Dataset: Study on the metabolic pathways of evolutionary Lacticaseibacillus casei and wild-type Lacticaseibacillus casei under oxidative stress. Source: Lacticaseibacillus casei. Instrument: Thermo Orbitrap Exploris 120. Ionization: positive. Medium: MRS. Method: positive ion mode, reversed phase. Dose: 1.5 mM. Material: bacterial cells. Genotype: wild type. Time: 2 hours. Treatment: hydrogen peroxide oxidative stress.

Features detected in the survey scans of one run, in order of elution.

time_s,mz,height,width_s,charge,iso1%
184,312.1613,2.3e6,1,-,-
184,318.1662,1.5e7,3,1,15
184,615.3108,7.8e6,2,1,25
184,527.2831,7.8e6,3,1,29
184,432.6962,7.2e6,3,2,48
184,785.3612,6.4e6,2,2,102
184,499.2572,5.5e6,2,2,52
184,555.2969,4.3e6,2,-,-
184,558.2903,3.8e6,6,-,-
184,767.3701,3.6e6,3,2,64
184,575.2632,3.3e6,3,2,55
184,545.2573,3.1e6,3,1,34
184,611.2791,2.8e6,2,-,-
184,258.1699,2.7e6,2,-,-
184,423.2001,2.6e6,2,-,-
184,462.7199,2.3e6,3,-,-
184,418.6928,2.3e6,3,-,-
184,596.3057,2.2e6,3,-,-
184,656.8115,2.2e6,2,-,-
184,384.7723,2.0e6,2,-,-
184,630.3101,2.0e6,5,-,-
184,256.8505,6.5e6,2,3,46
184,515.2465,4.6e6,3,-,-
184,600.2999,4.0e6,3,-,-
184,441.2347,4.0e6,2,1,26
184,441.7196,3.6e6,2,2,48
184,561.2893,3.0e6,2,-,-
184,466.2406,2.4e6,2,-,-
184,837.4139,2.3e6,3,1,49
184,717.3448,2.0e6,3,-,-
184,398.2038,1.9e6,3,-,-
185,507.2535,3.5e6,2,2,54
185,373.2082,3.4e6,10,-,-
185,212.1338,2.9e6,3,-,-
185,203.1391,2.8e6,2,-,-
185,546.7515,2.5e6,2,2,51
185,352.1506,2.5e6,2,-,-
185,373.2446,1.9e6,1,-,-
185,367.1501,1.3e7,3,1,18
185,280.1294,1.1e7,2,1,15
185,348.1768,7.3e6,4,-,-
185,346.1977,6.4e6,2,-,-
185,472.2408,5.7e6,3,2,51
185,584.3048,5.6e6,3,1,27
185,519.2415,4.8e6,4,1,25
185,294.1451,4.0e6,2,-,-
185,339.6641,2.8e6,3,2,33
185,345.1448,2.5e6,2,-,-
185,542.7734,2.4e6,2,-,-
185,730.3376,2.3e6,3,-,-
185,588.3015,1.9e6,2,-,-
185,235.6705,1.9e6,2,-,-
185,635.8055,1.1e7,2,2,69
185,585.7827,8.1e6,2,2,62
185,501.2676,4.9e6,3,1,29
185,490.2279,3.9e6,2,2,54
185,543.2767,3.1e6,3,-,-
185,845.3815,2.9e6,2,2,60
185,731.3230,2.6e6,2,1,40
185,855.3843,2.5e6,2,1,55
185,399.2367,2.5e6,1,-,-
185,854.3973,2.3e6,3,2,85
185,678.3215,2.2e6,3,1,50
185,84.9289,2.1e6,2,-,-
185,774.6972,2.1e6,2,3,140
185,402.2351,2.0e6,2,-,-
185,544.5986,1.9e6,3,-,-
185,246.1813,1.9e6,3,-,-
185,485.3590,1.2e7,2,1,29
185,745.8477,4.7e6,2,2,72
185,411.7274,4.1e6,2,2,33
185,808.3969,3.8e6,3,2,105
185,377.2035,3.2e6,2,-,-
185,625.2942,2.7e6,3,2,59
185,390.6981,2.3e6,2,-,-
186,696.6599,5.1e6,2,3,113
186,560.9263,4.6e6,2,3,83
186,320.1819,2.6e6,2,-,-
186,432.2402,2.3e6,3,2,52
186,770.3585,2.3e6,2,2,91
186,309.8227,2.3e6,4,3,46
186,951.4544,5.6e6,3,2,97
186,622.2825,2.9e6,2,1,41
186,570.2687,2.8e6,2,2,56
186,661.3303,2.7e6,2,2,64
186,207.6210,2.3e6,2,-,-
186,550.7841,2.2e6,2,-,-
186,256.1755,1.0e7,2,-,-
186,261.1310,6.7e6,2,-,-
186,718.8559,6.0e6,2,1,46
186,288.1919,5.7e6,3,-,-
186,759.8602,5.5e6,3,2,66
186,753.8208,5.1e6,2,2,69
186,634.6385,3.7e6,2,3,88
186,846.9155,3.4e6,2,2,87
186,310.1405,3.1e6,3,-,-
186,903.3896,2.0e6,2,2,98
186,660.3200,1.9e6,4,-,-
187,768.3779,1.1e7,2,2,69
187,588.9646,7.1e6,3,3,111
